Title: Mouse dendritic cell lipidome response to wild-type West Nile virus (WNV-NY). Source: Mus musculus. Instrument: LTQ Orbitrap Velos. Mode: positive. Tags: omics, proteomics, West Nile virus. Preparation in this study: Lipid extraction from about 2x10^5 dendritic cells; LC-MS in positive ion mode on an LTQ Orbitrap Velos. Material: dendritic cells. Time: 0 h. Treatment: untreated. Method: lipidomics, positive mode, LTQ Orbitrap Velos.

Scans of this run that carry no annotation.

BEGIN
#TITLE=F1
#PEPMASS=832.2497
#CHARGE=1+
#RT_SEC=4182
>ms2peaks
(149.0465 318)
(221.0867 312)
(225.0453 214)
(239.0975 289)
(281.0543 216)
(285.0130 223)
(299.0651 548)
(355.0737 1000)
(359.0321 319)
(415.0413 252)
END

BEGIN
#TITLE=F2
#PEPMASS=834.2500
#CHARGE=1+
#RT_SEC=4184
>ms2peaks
(149.0464 579)
(221.0867 513)
(225.0452 325)
(239.0975 415)
(285.0127 289)
(299.0650 679)
(355.0735 1000)
(356.0739 492)
(357.0715 589)
(359.0317 317)
END

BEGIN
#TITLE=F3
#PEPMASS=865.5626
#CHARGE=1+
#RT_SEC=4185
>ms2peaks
(95.0865 151)
(97.1026 80)
(109.1019 114)
(184.0753 1000)
(185.0784 91)
(218.2244 63)
(239.1335 62)
(289.0887 414)
(290.0931 72)
(340.0086 187)
END

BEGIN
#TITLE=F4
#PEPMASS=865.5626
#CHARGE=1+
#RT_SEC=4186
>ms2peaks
(283.3049 64)
(340.0250 108)
(451.9929 62)
(466.5242 57)
(473.5449 826)
(480.5401 52)
(491.5505 1000)
(828.7146 52)
(847.7761 183)
(848.7579 225)
END

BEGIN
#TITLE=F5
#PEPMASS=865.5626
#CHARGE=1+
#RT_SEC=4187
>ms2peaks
(340.0156 1000)
(437.3817 259)
(451.5226 288)
(452.4727 415)
(777.4474 463)
(830.0369 258)
(830.8877 301)
(847.1162 403)
(848.0220 810)
(848.7753 958)
END

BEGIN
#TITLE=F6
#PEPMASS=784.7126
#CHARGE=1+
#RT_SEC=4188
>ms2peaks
(183.9916 791)
(309.3361 194)
(390.3733 192)
(408.3073 169)
(483.4058 458)
(511.4457 355)
(707.7303 234)
(725.6039 331)
(766.9127 1000)
(767.6699 838)
END

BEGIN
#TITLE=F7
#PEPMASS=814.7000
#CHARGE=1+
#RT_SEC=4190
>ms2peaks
(184.0270 1000)
(184.9737 107)
(795.7947 60)
(796.7946 198)
END

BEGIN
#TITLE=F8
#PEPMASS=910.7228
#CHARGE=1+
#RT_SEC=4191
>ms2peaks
(447.0311 259)
(451.5301 318)
(637.5492 212)
(679.7325 218)
(839.0740 256)
(847.6676 530)
(855.1434 340)
(892.3655 194)
(893.0311 1000)
(893.9426 414)
END

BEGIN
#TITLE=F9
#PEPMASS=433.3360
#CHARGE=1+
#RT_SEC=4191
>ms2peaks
(95.0870 62)
(98.9853 943)
(111.0813 59)
(147.1183 184)
(149.0248 1000)
(208.9551 68)
(210.9527 140)
(244.9992 284)
(321.0305 133)
(377.0962 184)
END

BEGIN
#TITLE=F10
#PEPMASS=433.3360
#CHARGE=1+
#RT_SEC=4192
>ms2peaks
(85.1183 461)
(127.1014 656)
(141.1117 701)
(275.2321 1000)
(289.2229 824)
(307.2907 360)
(320.9189 628)
(322.8448 495)
(377.1031 293)
(415.4460 418)
END

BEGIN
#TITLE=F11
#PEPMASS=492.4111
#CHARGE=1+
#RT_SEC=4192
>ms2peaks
(109.1024 446)
(161.1621 280)
(181.9780 308)
(195.0391 284)
(228.2350 1000)
(295.3113 305)
(322.3045 291)
(348.1530 306)
(354.8236 337)
(408.1590 290)
END

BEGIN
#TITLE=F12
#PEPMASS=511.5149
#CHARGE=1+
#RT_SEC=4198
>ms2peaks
(439.4490 201)
(455.1848 88)
(493.5214 1000)
(494.3810 129)
END

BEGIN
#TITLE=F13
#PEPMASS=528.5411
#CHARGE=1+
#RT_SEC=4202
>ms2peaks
(117.8725 740)
(199.9115 516)
(245.7469 493)
(266.1068 514)
(293.0584 722)
(298.9178 1000)
(455.2230 502)
(460.2398 532)
(470.6630 520)
(481.3043 520)
END

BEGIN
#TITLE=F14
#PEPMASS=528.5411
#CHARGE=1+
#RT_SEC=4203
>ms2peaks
(259.1483 105)
(451.4153 115)
(452.4792 103)
(465.5062 128)
(469.0497 105)
(472.2574 109)
(473.4727 180)
(510.4355 538)
(511.4946 1000)
(519.3091 103)
END

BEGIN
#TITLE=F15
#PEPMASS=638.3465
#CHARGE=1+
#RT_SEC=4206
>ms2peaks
(283.2664 34)
(337.0259 35)
(393.0900 100)
(394.0938 76)
(525.1846 88)
(526.1884 277)
(581.2463 135)
(582.2517 1000)
END

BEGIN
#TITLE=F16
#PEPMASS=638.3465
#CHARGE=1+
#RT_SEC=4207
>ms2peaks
(526.3296 38)
(581.3138 160)
(582.2891 1000)
(582.9885 61)
(620.6996 88)
(621.4048 141)
END

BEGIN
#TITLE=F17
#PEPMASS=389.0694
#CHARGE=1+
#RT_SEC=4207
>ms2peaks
(95.0862 798)
(109.1021 1000)
(111.9893 546)
(119.0864 795)
(122.0985 944)
(167.0506 620)
(311.0876 599)
(325.7681 568)
END

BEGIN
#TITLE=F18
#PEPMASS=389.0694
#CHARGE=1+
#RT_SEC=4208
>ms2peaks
(167.1340 36)
(195.0640 72)
(313.0929 32)
(315.2819 30)
(329.1440 39)
(333.2816 60)
(371.1724 1000)
(372.2656 416)
END

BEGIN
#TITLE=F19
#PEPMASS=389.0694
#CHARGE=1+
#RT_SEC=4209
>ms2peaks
(195.0527 58)
(261.2243 33)
(269.1110 36)
(328.7426 71)
(332.3624 48)
(343.0954 50)
(345.2701 36)
(353.1279 34)
(371.3069 1000)
(372.2519 337)
END

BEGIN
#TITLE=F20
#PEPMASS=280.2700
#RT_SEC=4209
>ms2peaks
(95.0866 59)
(109.1024 59)
(123.1182 43)
(128.1083 42)
(149.1340 42)
(165.1656 49)
(179.1814 42)
(245.2292 340)
(263.2398 573)
(280.2667 1000)
END

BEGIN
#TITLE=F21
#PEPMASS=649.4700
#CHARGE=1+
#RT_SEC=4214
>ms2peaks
(147.1186 146)
(291.1180 107)
(292.1213 83)
(347.1811 263)
(348.1848 293)
(441.2971 218)
(442.3002 483)
(443.3038 124)
(592.4065 156)
(649.4737 1000)
END

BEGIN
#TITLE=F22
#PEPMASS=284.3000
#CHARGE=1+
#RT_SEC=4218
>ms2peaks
(88.1122 62)
(127.1641 46)
(152.1924 43)
(158.2004 154)
(166.1770 43)
(248.2494 256)
(249.2707 499)
(256.2994 191)
(266.2478 544)
(267.2668 1000)
END

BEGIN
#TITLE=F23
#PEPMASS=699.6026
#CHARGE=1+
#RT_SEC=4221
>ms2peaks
(269.2983 76)
(357.2654 532)
(375.3454 126)
(429.3376 1000)
(680.7932 34)
(681.6525 470)
(682.5773 34)
END

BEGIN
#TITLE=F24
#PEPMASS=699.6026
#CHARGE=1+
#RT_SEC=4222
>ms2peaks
(269.2459 36)
(357.2952 402)
(375.2683 162)
(385.3831 32)
(429.3306 1000)
(680.7870 39)
(681.6532 425)
END

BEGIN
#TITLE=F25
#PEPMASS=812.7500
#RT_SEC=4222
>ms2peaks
(183.9669 490)
(390.3723 346)
(451.5053 402)
(539.5522 175)
(649.6908 1000)
(754.5742 229)
(755.4181 397)
(777.7523 281)
(794.7505 707)
(795.7932 411)
END

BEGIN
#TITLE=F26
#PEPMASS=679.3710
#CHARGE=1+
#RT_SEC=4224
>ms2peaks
(423.4133 114)
(465.5668 96)
(567.8873 104)
(589.7191 105)
(607.7404 167)
(619.6239 109)
(623.4979 269)
(660.9985 494)
(661.7169 1000)
(662.6508 944)
END

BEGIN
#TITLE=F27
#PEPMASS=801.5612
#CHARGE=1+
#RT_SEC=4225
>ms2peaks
(183.9881 115)
(185.0607 32)
(203.0916 73)
(219.0993 1000)
(728.4846 105)
(783.1433 135)
(784.2738 389)
END

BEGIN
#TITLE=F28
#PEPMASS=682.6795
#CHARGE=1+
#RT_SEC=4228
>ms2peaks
(269.2787 59)
(311.3775 101)
(398.4691 69)
(451.5430 213)
(465.4841 70)
(479.5838 136)
(637.3925 101)
(646.7876 59)
(664.6887 1000)
(665.6257 176)
END

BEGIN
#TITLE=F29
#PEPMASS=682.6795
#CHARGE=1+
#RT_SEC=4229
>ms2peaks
(241.2216 78)
(269.2693 76)
(311.3851 93)
(398.4115 98)
(423.4818 93)
(465.4778 98)
(637.2724 103)
(646.8300 84)
(664.7144 1000)
(665.6998 261)
END

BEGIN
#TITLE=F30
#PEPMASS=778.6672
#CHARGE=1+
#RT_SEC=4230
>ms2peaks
(451.4577 63)
(731.4493 47)
(743.6046 1000)
(760.6411 151)
(761.6680 210)
END
